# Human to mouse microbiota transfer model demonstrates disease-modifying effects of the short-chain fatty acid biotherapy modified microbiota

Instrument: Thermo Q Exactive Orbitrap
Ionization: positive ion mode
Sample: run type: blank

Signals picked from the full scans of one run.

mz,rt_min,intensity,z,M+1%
195.1386,4.43,2.7e5,-,-
207.1229,4.43,2.5e5,-,-
202.1809,4.43,1.7e5,-,-
242.1867,4.43,1.7e5,-,-
180.1151,4.43,1.6e5,-,-
212.1285,4.43,1.5e5,-,-
213.1127,4.43,1.3e5,-,-
319.1400,4.43,1.1e5,-,-
210.1700,4.44,3.2e5,-,-
278.2118,4.44,2.2e5,-,-
210.1856,4.44,2.0e5,-,-
188.1650,4.44,1.9e5,-,-
223.1546,4.44,1.8e5,-,-
187.0971,4.44,1.7e5,-,-
257.0426,4.44,1.7e5,-,-
240.1961,4.44,1.7e5,-,-
212.1740,4.44,1.4e5,-,-
253.9238,4.44,1.3e5,-,-
166.0885,4.44,1.3e5,-,-
211.0970,4.44,1.3e5,-,-
380.2423,4.44,1.1e5,-,-
409.3430,4.44,1.1e5,-,-
148.0971,4.44,1.1e5,-,-
319.2267,4.44,9.3e4,-,-
290.8846,4.44,9.2e4,-,-
281.1641,4.44,9.2e4,-,-
186.1858,4.46,2.2e5,-,-
224.1634,4.46,1.8e5,-,-
223.1698,4.46,1.6e5,-,-
269.1751,4.46,1.5e5,-,-
158.0969,4.46,1.5e5,-,-
149.1328,4.46,1.5e5,-,-
255.1590,4.46,1.3e5,-,-
402.8829,4.46,1.2e5,-,-
174.1494,4.47,3.7e5,-,-
122.0966,4.47,3.5e5,-,-
199.1798,4.47,2.1e5,-,-
252.9286,4.47,1.7e5,-,-
228.1599,4.47,1.6e5,-,-
223.1083,4.47,1.2e5,-,-
165.1279,4.47,1.1e5,-,-
213.1774,4.47,1.0e5,-,-
264.1812,4.49,2.0e5,-,-
193.1343,4.49,1.8e5,-,-
252.1895,4.49,1.5e5,-,-
286.2011,4.49,1.5e5,-,-
201.2050,4.49,1.3e5,-,-
116.1071,4.49,1.3e5,-,-
111.1206,4.49,1.2e5,-,-
235.1549,4.49,1.2e5,-,-
207.0815,4.49,1.2e5,-,-
158.1179,4.51,2.7e5,-,-
207.1861,4.51,2.7e5,-,-
256.1654,4.51,2.5e5,-,-
114.0552,4.51,1.5e5,-,-
679.4518,4.51,1.4e5,-,-
241.1442,4.51,1.3e5,-,-
229.1544,4.51,1.2e5,-,-
191.1435,4.51,1.2e5,-,-
127.1119,4.52,2.4e5,-,-
256.0594,4.52,1.6e5,-,-
438.3781,4.52,1.4e5,-,-
193.1231,4.52,1.4e5,-,-
173.1178,4.54,2.2e5,-,-
262.1439,4.54,1.6e5,-,-
236.1756,4.54,1.4e5,-,-
106.9718,4.54,1.3e5,-,-
145.0973,4.54,1.3e5,-,-
253.1552,4.55,2.3e5,-,-
207.1435,4.55,2.1e5,-,-
401.2478,4.55,1.6e5,-,-
271.2221,4.55,1.5e5,-,-
454.3810,4.55,1.3e5,-,-
453.2781,4.57,2.1e5,-,-
456.3533,4.57,1.9e5,-,-
171.1384,4.57,1.6e5,-,-
136.0218,4.57,1.6e5,-,-
149.0601,4.57,1.5e5,-,-
263.0821,4.57,1.3e5,-,-
136.1124,4.57,1.1e5,-,-
129.1276,4.58,3.5e5,-,-
246.1339,4.58,2.6e5,-,-
165.0914,4.58,1.7e5,-,-
304.2673,4.58,1.5e5,-,-
149.1327,4.58,9.9e4,-,-
156.1386,4.60,4.4e5,-,-
475.3258,4.60,3.5e5,-,-
628.1947,4.60,1.4e5,-,-
268.1911,4.60,1.3e5,-,-
204.1601,4.60,9.3e4,-,-
153.0914,4.62,3.4e5,-,-
243.1976,4.62,3.0e5,-,-
155.0706,4.62,2.5e5,-,-
216.1387,4.62,2.1e5,-,-
472.3771,4.62,2.0e5,-,-
295.2384,4.62,1.9e5,-,-
170.1543,4.62,1.7e5,-,-
288.1651,4.62,1.6e5,-,-
199.0971,4.62,1.6e5,-,-
286.2014,4.62,1.2e5,-,-
147.0807,4.62,1.1e5,-,-
266.1853,4.63,3.1e5,-,-
118.0654,4.63,3.0e5,-,-
195.0661,4.63,2.7e5,-,-
139.1120,4.63,2.7e5,-,-
149.0964,4.63,2.4e5,-,-
199.1333,4.63,2.3e5,-,-
238.1433,4.63,2.2e5,-,-
225.1114,4.63,2.2e5,-,-
251.1497,4.63,2.2e5,-,-
179.1291,4.63,2.1e5,-,-
128.1073,4.63,1.8e5,-,-
212.1287,4.63,1.7e5,-,-
220.1548,4.63,1.7e5,-,-
209.1393,4.63,1.6e5,-,-
261.1209,4.65,4.4e5,-,-
621.3835,4.65,3.6e5,-,-
141.0913,4.65,3.5e5,-,-
257.1002,4.65,3.5e5,-,-
202.1445,4.65,3.4e5,-,-
169.0863,4.65,2.9e5,-,-
177.1127,4.65,2.9e5,-,-
201.1127,4.65,2.8e5,-,-
343.2955,4.65,2.6e5,-,-
204.1238,4.65,2.6e5,-,-
171.1017,4.65,2.5e5,-,-
180.1026,4.65,2.4e5,-,-
143.1070,4.65,2.4e5,-,-
107.0857,4.65,2.2e5,-,-
207.1270,4.65,2.1e5,-,-
227.1283,4.65,2.1e5,-,-
164.1075,4.65,2.0e5,-,-
186.1132,4.65,1.9e5,-,-
243.1707,4.65,1.9e5,-,-
182.1544,4.65,1.6e5,-,-
157.0862,4.65,1.4e5,-,-
202.1079,4.65,1.4e5,-,-
117.0548,4.65,1.2e5,-,-
371.2654,4.66,4.1e5,-,-
314.1807,4.66,3.9e5,-,-
184.1338,4.66,3.5e5,-,-
218.1392,4.66,2.9e5,-,-
246.1703,4.66,2.3e5,-,-
123.0806,4.66,2.1e5,-,-
210.1124,4.66,2.1e5,-,-
244.1551,4.66,1.9e5,-,-
187.0971,4.66,1.8e5,-,-
152.0710,4.66,1.7e5,-,-
226.1076,4.66,1.6e5,-,-
230.1391,4.66,1.4e5,-,-
383.2968,4.66,1.3e5,-,-
225.1235,4.66,1.3e5,-,-
198.1129,4.66,1.1e5,-,-
204.0886,4.66,1.0e5,-,-
193.0956,4.68,2.7e5,-,-
125.0963,4.68,2.7e5,-,-
680.4761,4.68,2.4e5,-,-
394.1896,4.68,2.1e5,-,-
100.1123,4.68,2.1e5,-,-
681.4823,4.68,1.9e5,-,-
113.0711,4.68,1.4e5,-,-
187.1447,4.68,1.4e5,-,-
224.0915,4.68,1.4e5,-,-
188.1035,4.68,1.2e5,-,-
156.1024,4.69,2.8e5,-,-
233.9153,4.69,2.7e5,-,-
235.9133,4.69,2.2e5,-,-
105.9539,4.69,1.2e5,-,-
158.0970,4.71,1.3e5,-,-
253.1292,4.71,1.2e5,-,-
227.0863,4.71,1.1e5,-,-
201.1032,4.71,1.0e5,-,-
319.1406,4.73,1.7e5,-,-
210.1944,4.73,1.6e5,-,-
664.4582,4.73,1.4e5,-,-
259.1673,4.73,1.0e5,-,-
117.0912,4.74,3.4e5,-,-
220.1337,4.74,1.3e5,-,-
192.1834,4.74,1.2e5,-,-
139.0757,4.74,1.0e5,-,-
339.3454,4.74,9.9e4,-,-
373.2831,4.76,1.7e5,-,-
114.0664,4.76,1.5e5,-,-
219.1131,4.76,1.1e5,-,-
217.1805,4.76,1.1e5,-,-
252.1589,4.76,1.1e5,-,-
132.9650,4.77,1.3e5,-,-
236.1382,4.77,1.2e5,-,-
90.0915,4.77,1.1e5,-,-
184.0609,4.77,1.0e5,-,-
154.0980,4.79,1.4e5,-,-
193.0721,4.79,1.2e5,-,-
106.9718,4.79,1.1e5,-,-
372.3111,4.79,1.0e5,-,-
112.0758,4.79,1.0e5,-,-
127.0868,4.82,1.3e5,-,-
126.0917,4.82,1.2e5,-,-
258.2795,4.82,1.2e5,-,-
358.9185,4.82,1.1e5,-,-
200.1286,4.82,1.1e5,-,-
319.8959,4.82,1.0e5,-,-
159.0724,4.82,8.8e4,-,-
227.1654,4.85,4.2e5,-,-
145.9858,4.85,2.2e5,-,-
227.1285,4.85,1.4e5,-,-
163.1120,4.85,1.4e5,-,-
186.1859,4.85,1.3e5,-,-
358.8801,4.85,1.3e5,-,-
100.0395,4.85,1.1e5,-,-
127.0756,4.85,1.0e5,-,-
111.0806,4.85,1.0e5,-,-
158.1474,4.85,9.6e4,-,-
356.8564,4.85,9.0e4,-,-
292.8768,4.87,1.1e5,-,-
173.1078,4.87,1.0e5,-,-
122.5475,4.87,1.0e5,-,-
136.0219,4.88,1.7e5,-,-
129.1388,4.88,1.0e5,-,-
494.2850,4.88,9.7e4,-,-
274.9360,4.90,1.0e5,-,-
165.0914,4.93,1.5e5,-,-
232.1548,4.93,1.3e5,-,-
175.0970,4.95,2.0e5,-,-
246.1705,4.95,1.2e5,-,-
251.1496,4.96,1.9e5,-,-
190.1444,4.96,1.8e5,-,-
144.1023,4.96,1.7e5,-,-
223.1546,4.96,1.4e5,-,-
137.0964,4.96,1.3e5,-,-
156.0770,4.96,1.2e5,-,-
236.1496,4.96,1.2e5,-,-
202.1809,4.96,1.2e5,-,-
150.1210,4.96,1.0e5,-,-
217.1437,4.96,1.0e5,-,-
226.9050,4.96,1.0e5,-,-
229.1544,4.96,9.2e4,-,-
211.1444,4.96,9.0e4,-,-
243.1978,4.98,3.1e5,-,-
141.0511,4.98,2.3e5,-,-
261.1216,4.98,1.5e5,-,-
334.8663,4.98,1.3e5,-,-
242.1754,4.98,9.0e4,-,-
184.1338,4.99,2.6e5,-,-
266.1842,4.99,2.5e5,-,-
95.0605,4.99,2.1e5,-,-
210.1494,4.99,2.0e5,-,-
159.1020,4.99,1.9e5,-,-
215.1399,4.99,1.5e5,-,-
238.1434,4.99,1.3e5,-,-
252.9164,4.99,8.7e4,-,-
186.1242,5.01,4.2e5,-,-
160.0973,5.01,3.3e5,-,-
172.0974,5.01,3.1e5,-,-
270.1555,5.01,2.4e5,-,-
93.3074,5.01,2.1e5,-,-
111.0443,5.01,2.0e5,-,-
96.9574,5.01,1.9e5,-,-
254.1027,5.01,1.9e5,-,-
440.8305,5.01,1.2e5,-,-
240.1235,5.01,1.1e5,-,-
244.1546,5.01,1.1e5,-,-
187.1079,5.01,1.1e5,-,-
130.1229,5.01,1.1e5,-,-
316.2850,5.01,1.1e5,-,-
228.1344,5.01,1.1e5,-,-
250.0515,5.03,3.7e5,-,-
145.0764,5.03,2.8e5,-,-
158.0816,5.03,2.5e5,-,-
124.0397,5.03,1.9e5,-,-
129.1389,5.03,1.7e5,-,-
308.5690,5.03,1.7e5,-,-
213.1238,5.03,1.4e5,-,-
207.1277,5.03,1.4e5,-,-
200.1286,5.03,1.3e5,-,-
142.0503,5.03,1.3e5,-,-
204.1601,5.03,1.2e5,-,-
197.1180,5.03,1.1e5,-,-
182.1183,5.03,1.1e5,-,-
236.1386,5.03,9.0e4,-,-
373.1843,5.04,3.3e5,-,-
389.8125,5.04,2.9e5,-,-
292.9087,5.04,2.8e5,-,-
374.8577,5.04,2.4e5,-,-
137.9842,5.04,2.1e5,-,-
202.0694,5.04,1.5e5,-,-
214.1538,5.04,1.3e5,-,-
227.0865,5.04,1.3e5,-,-
100.0395,5.04,1.2e5,-,-
129.0660,5.04,1.0e5,-,-
198.1241,5.04,9.8e4,-,-
116.1072,5.06,3.8e5,-,-
157.0975,5.06,1.8e5,-,-
235.1183,5.06,1.5e5,-,-
259.1662,5.06,1.5e5,-,-
200.1192,5.06,1.4e5,-,-
152.0710,5.06,1.4e5,-,-
198.1131,5.06,1.2e5,-,-
158.1474,5.06,9.4e4,-,-
209.0694,5.06,8.7e4,-,-
308.8860,5.07,2.6e5,-,-
145.0974,5.07,1.9e5,-,-
697.5230,5.07,1.6e5,-,-
203.9563,5.07,1.5e5,-,-
157.0860,5.07,1.4e5,-,-
153.1025,5.07,1.4e5,-,-
95.0857,5.07,1.3e5,-,-
337.2128,5.07,1.2e5,-,-
126.0916,5.07,1.2e5,-,-
171.1383,5.07,1.2e5,-,-
410.3383,5.07,1.1e5,-,-
225.1113,5.07,1.1e5,-,-
188.0924,5.07,1.1e5,-,-
414.8495,5.07,8.8e4,-,-
166.0895,5.09,2.5e5,-,-
158.1652,5.09,2.5e5,-,-
149.0965,5.09,1.9e5,-,-
122.0065,5.09,1.8e5,-,-
271.0934,5.09,1.8e5,-,-
156.1499,5.09,1.6e5,-,-
139.0757,5.09,1.2e5,-,-
349.1800,5.09,1.2e5,-,-
193.1232,5.09,1.1e5,-,-
256.2641,5.09,1.0e5,-,-
139.0949,5.10,4.0e5,-,-
236.1757,5.10,3.4e5,-,-
168.1109,5.10,1.5e5,-,-
236.0737,5.10,1.4e5,-,-
164.0922,5.10,1.4e5,-,-
226.1300,5.10,1.3e5,-,-
147.9840,5.10,1.1e5,-,-
220.1337,5.10,1.1e5,-,-
497.3040,5.10,1.0e5,-,-
152.1073,5.10,9.3e4,-,-
143.0706,5.10,8.7e4,-,-
186.9446,5.12,3.6e5,-,-
493.2819,5.12,3.1e5,-,-
255.0978,5.12,2.4e5,-,-
188.1763,5.12,1.3e5,-,-
219.1134,5.12,1.3e5,-,-
173.1079,5.12,1.2e5,-,-
288.0936,5.12,1.1e5,-,-
168.0659,5.12,9.5e4,-,-
220.1548,5.12,8.8e4,-,-
294.2190,5.14,2.0e5,-,-
290.8847,5.14,1.4e5,-,-
202.1189,5.14,1.2e5,-,-
284.2955,5.14,9.5e4,-,-
125.1076,5.14,9.3e4,-,-
115.0755,5.14,8.9e4,-,-
224.0913,5.14,8.8e4,-,-
144.0659,5.15,2.3e5,-,-
222.1130,5.15,1.8e5,-,-
188.1035,5.15,1.5e5,-,-
212.0684,5.15,1.2e5,-,-
216.1376,5.15,1.2e5,-,-
218.8960,5.15,1.0e5,-,-
176.0922,5.15,9.7e4,-,-
288.2538,5.15,8.8e4,-,-
273.1459,5.15,8.4e4,-,-
212.1169,5.17,2.1e5,-,-
274.1406,5.17,2.0e5,-,-
125.0382,5.17,1.7e5,-,-
148.0396,5.17,1.3e5,-,-
390.3143,5.17,1.2e5,-,-
109.0650,5.17,1.2e5,-,-
131.0859,5.17,1.1e5,-,-
226.9371,5.18,2.5e5,-,-
130.0502,5.18,2.0e5,-,-
122.5474,5.18,1.3e5,-,-
198.0769,5.18,1.2e5,-,-
269.1287,5.18,1.2e5,-,-
89.1075,5.18,1.1e5,-,-
212.1748,5.18,8.9e4,-,-
180.0872,5.20,3.0e5,-,-
212.0621,5.20,2.4e5,-,-
90.0915,5.20,1.2e5,-,-
175.1194,5.20,1.2e5,-,-
252.1094,5.20,1.1e5,-,-
151.0758,5.20,9.8e4,-,-
362.0237,5.20,9.1e4,-,-
127.0757,5.20,8.6e4,-,-
196.1266,5.22,3.6e5,-,-
139.0506,5.22,2.8e5,-,-
148.0971,5.22,2.0e5,-,-
184.0611,5.22,1.3e5,-,-
356.8561,5.22,1.2e5,-,-
178.1231,5.22,9.2e4,-,-
214.1006,5.23,2.4e5,-,-
161.0713,5.23,2.2e5,-,-
204.0881,5.23,1.6e5,-,-
218.1021,5.23,1.1e5,-,-
130.1230,5.23,1.1e5,-,-
154.1230,5.23,1.0e5,-,-
206.1658,5.23,1.0e5,-,-
288.1082,5.23,1.0e5,-,-
238.1917,5.23,8.8e4,-,-
164.0672,5.25,2.8e5,-,-
154.0866,5.25,2.2e5,-,-
209.1026,5.25,1.6e5,-,-
299.2389,5.25,1.1e5,-,-
